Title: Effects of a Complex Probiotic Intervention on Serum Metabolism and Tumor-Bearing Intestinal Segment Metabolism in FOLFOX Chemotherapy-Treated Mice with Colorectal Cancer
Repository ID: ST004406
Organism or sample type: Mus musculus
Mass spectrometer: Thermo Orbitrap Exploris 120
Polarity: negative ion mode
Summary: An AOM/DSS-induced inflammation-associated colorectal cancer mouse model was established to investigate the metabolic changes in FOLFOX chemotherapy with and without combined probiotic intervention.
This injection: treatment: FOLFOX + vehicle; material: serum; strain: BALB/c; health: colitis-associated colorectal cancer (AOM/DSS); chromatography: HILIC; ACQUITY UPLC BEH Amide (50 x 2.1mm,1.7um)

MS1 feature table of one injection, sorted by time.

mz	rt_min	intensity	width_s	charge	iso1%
283.255	0.14	3.5e4	4	-	-
146.962	0.14	3.3e4	4	-	-
381.240	0.15	2.4e4	4	-	-
248.972	0.19	2.1e5	3	-	-
353.199	0.23	2.1e6	2	-	-
239.996	0.24	1.3e6	3	-	-
497.328	0.25	2.0e6	2	-	-
80.965	0.25	1.8e6	3	-	-
73.029	0.25	1.2e6	23	-	-
72.589	0.27	1.6e6	3	-	-
237.148	0.29	2.1e6	4	-	-
284.258	0.31	1.9e6	7	-	-
268.235	0.31	1.5e6	7	-	-
81.808	0.31	1.2e6	4	-	-
865.637	0.33	2.2e6	2	-	-
110.975	0.34	2.0e6	3	-	-
1014.804	0.34	1.9e6	5	1	78
363.250	0.34	1.8e6	3	-	-
337.235	0.34	1.6e6	9	-	-
361.235	0.35	2.1e6	3	-	-
983.809	0.35	1.6e6	4	-	-
423.219	0.36	1.8e6	3	-	-
627.460	0.37	1.9e6	5	-	-
1132.790	0.37	1.8e6	4	1	73
1108.790	0.37	1.6e6	4	-	-
311.168	0.37	1.3e6	5	-	-
1136.821	0.37	1.3e6	3	-	-
465.302	0.37	1.0e6	5	-	-
215.001	0.38	1.7e6	5	-	-
179.988	0.38	9.3e5	5	-	-
171.055	0.39	2.1e6	2	-	-
173.071	0.39	2.1e6	3	-	-
397.258	0.39	2.0e6	5	-	-
275.200	0.39	1.4e6	3	-	-
772.518	0.39	1.3e6	3	-	-
145.014	0.40	1.9e6	2	-	-
399.274	0.40	1.7e6	6	-	-
461.274	0.40	9.0e5	3	-	-
881.514	0.42	1.8e6	2	-	-
429.299	0.42	1.3e6	2	-	-
501.393	0.42	9.3e5	6	-	-
98.170	0.42	7.7e5	2	-	-
219.174	0.42	4.4e5	43	-	-
99.008	0.43	1.2e6	7	-	-
268.030	0.43	8.2e5	3	-	-
211.133	0.43	7.6e5	8	-	-
363.251	0.43	5.7e5	3	-	-
361.201	0.43	5.1e5	4	-	-
477.393	0.43	4.9e5	4	-	-
253.179	0.43	4.9e5	3	-	-
819.551	0.44	2.1e6	7	-	-
914.642	0.44	2.0e6	2	1	70
449.149	0.44	1.6e6	5	-	-
265.180	0.44	1.1e6	4	-	-
279.159	0.44	7.3e5	3	-	-
449.362	0.44	5.4e5	3	-	-
247.082	0.44	4.4e5	4	-	-
445.330	0.44	3.7e5	7	-	-
865.639	0.45	1.9e6	6	1	48
869.670	0.45	1.1e6	6	1	40
763.556	0.45	1.0e6	5	-	-
155.107	0.45	9.7e5	5	-	-
789.511	0.45	9.7e5	2	-	-
787.594	0.45	8.7e5	7	1	51
846.575	0.45	6.5e5	6	-	-
222.079	0.45	6.0e5	2	-	-
164.035	0.45	4.9e5	3	-	-
183.102	0.45	4.7e5	3	-	-
365.195	0.45	3.3e5	5	-	-
768.531	0.46	1.9e6	3	-	-
789.610	0.46	1.3e6	7	1	47
871.687	0.46	1.3e6	7	1	43
437.216	0.46	1.2e6	2	-	-
251.128	0.46	1.0e6	2	-	-
553.372	0.46	4.7e5	3	-	-
764.596	0.46	4.1e5	7	-	-
76.970	0.46	3.6e5	6	-	-
579.388	0.46	3.4e5	4	-	-
843.655	0.46	3.1e5	5	-	-
958.597	0.46	2.9e5	4	-	-
379.057	0.47	2.1e6	3	-	-
286.958	0.47	2.1e6	3	-	-
284.960	0.47	2.1e6	4	-	-
866.505	0.47	1.9e6	3	1	29
269.943	0.47	1.8e6	4	1	15
267.945	0.47	1.8e6	4	-	-
781.483	0.47	1.7e6	3	1	47
890.506	0.47	1.4e6	5	1	59
840.491	0.47	1.4e6	4	1	37
242.048	0.47	1.2e6	3	-	-
987.639	0.47	1.1e6	3	1	54
801.548	0.47	1.0e6	3	-	-
959.608	0.47	9.4e5	4	1	60
961.622	0.47	8.2e5	3	-	-
1007.606	0.47	8.1e5	5	1	74
904.612	0.47	7.5e5	2	-	-
1035.640	0.47	5.4e5	5	-	-
180.841	0.47	5.4e5	4	-	-
140.919	0.47	5.3e5	3	-	-
178.843	0.47	5.2e5	3	-	-
174.055	0.47	4.4e5	3	-	-
983.605	0.47	4.2e5	5	-	-
741.514	0.47	3.8e5	5	-	-
747.562	0.47	3.6e5	6	-	-
263.164	0.47	2.7e5	5	-	-
129.091	0.48	2.2e6	3	-	-
897.453	0.48	2.1e6	3	1	52
895.453	0.48	1.9e6	3	1	50
836.477	0.48	1.8e6	4	1	51
864.511	0.48	1.8e6	4	1	47
884.477	0.48	1.7e6	5	1	46
445.188	0.48	1.5e6	9	-	-
888.508	0.48	1.2e6	4	1	50
912.508	0.48	1.1e6	5	1	54
862.477	0.48	9.0e5	3	1	56
860.477	0.48	7.3e5	4	1	60
142.917	0.48	6.4e5	3	-	-
141.091	0.48	6.2e5	7	-	-
1011.640	0.48	6.0e5	3	-	-
304.066	0.48	5.0e5	4	-	-
529.424	0.48	4.1e5	4	-	-
237.112	0.48	3.2e5	3	-	-
194.012	0.48	2.3e5	3	-	-
820.557	0.49	1.6e6	7	-	-
90.615	0.49	1.2e6	3	-	-
243.043	0.49	9.8e5	5	-	-
900.632	0.49	9.1e5	4	1	53
920.597	0.49	8.3e5	7	1	67
874.612	0.49	6.4e5	4	-	-
90.726	0.49	6.2e5	5	-	-
924.629	0.49	6.0e5	5	-	-
311.221	0.49	5.5e5	7	-	-
873.596	0.49	5.3e5	5	-	-
78.922	0.49	5.3e5	3	-	-
197.042	0.49	4.9e5	4	-	-
878.524	0.49	4.6e5	4	-	-
388.178	0.49	3.0e5	4	-	-
269.961	0.49	2.8e5	4	-	-
271.959	0.49	2.7e5	3	-	-
445.140	0.50	2.1e6	3	-	-
363.216	0.50	2.1e6	3	-	-
443.142	0.50	2.0e6	3	-	-
210.007	0.50	2.0e6	5	-	-
792.531	0.50	2.0e6	7	-	-
253.143	0.50	1.5e6	7	-	-
847.580	0.50	1.4e6	8	-	-
479.263	0.50	1.3e6	3	-	-
763.593	0.50	1.2e6	7	-	-
426.211	0.50	1.0e6	3	-	-
155.001	0.50	1.0e6	11	-	-
792.575	0.50	8.1e5	7	1	30
207.050	0.50	7.1e5	3	-	-
333.206	0.50	6.9e5	3	-	-
156.990	0.50	6.0e5	7	-	-
119.016	0.50	4.9e5	7	-	-
822.567	0.50	4.8e5	7	-	-
760.565	0.50	4.7e5	7	-	-
172.957	0.50	4.6e5	7	-	-
159.064	0.50	3.7e5	7	-	-
97.040	0.50	3.3e5	8	-	-
84.620	0.50	2.8e5	5	-	-
201.025	0.50	2.8e5	5	-	-
946.565	0.52	1.3e6	3	-	-
315.253	0.52	1.2e6	3	-	-
161.008	0.52	1.1e6	3	-	-
425.253	0.52	9.2e5	6	-	-
217.002	0.52	8.8e5	7	-	-
125.035	0.52	6.7e5	3	-	-
90.731	0.52	6.5e5	7	-	-
151.947	0.52	4.5e5	11	-	-
926.606	0.52	4.5e5	7	1	48
208.064	0.52	4.4e5	4	-	-
90.842	0.52	3.3e5	7	-	-
178.050	0.52	2.4e5	5	-	-
641.088	0.52	2.0e5	3	-	-
91.066	0.52	1.9e5	3	-	-
994.561	0.53	1.7e6	5	-	-
974.598	0.53	1.5e6	3	1	48
99.178	0.53	1.2e6	3	-	-
168.102	0.53	6.9e5	3	-	-
127.039	0.53	6.5e5	5	-	-
950.605	0.53	6.0e5	3	1	47
970.561	0.53	6.0e5	7	1	61
996.569	0.53	4.2e5	4	-	-
317.098	0.53	4.2e5	3	-	-
262.094	0.53	3.8e5	3	-	-
227.164	0.53	3.5e5	3	-	-
127.076	0.53	3.5e5	5	-	-
106.041	0.53	2.3e5	6	-	-
982.597	0.53	2.3e5	3	-	-
216.077	0.53	1.5e5	6	-	-
906.615	0.54	1.8e6	3	1	56
852.609	0.54	1.7e6	3	1	56
96.512	0.54	1.6e6	3	-	-
918.620	0.54	1.3e6	2	-	-
850.594	0.54	1.3e6	4	1	78
998.592	0.54	1.3e6	4	1	62
207.992	0.54	7.2e5	3	-	-
154.947	0.54	7.0e5	11	-	-
948.628	0.54	6.7e5	6	1	60
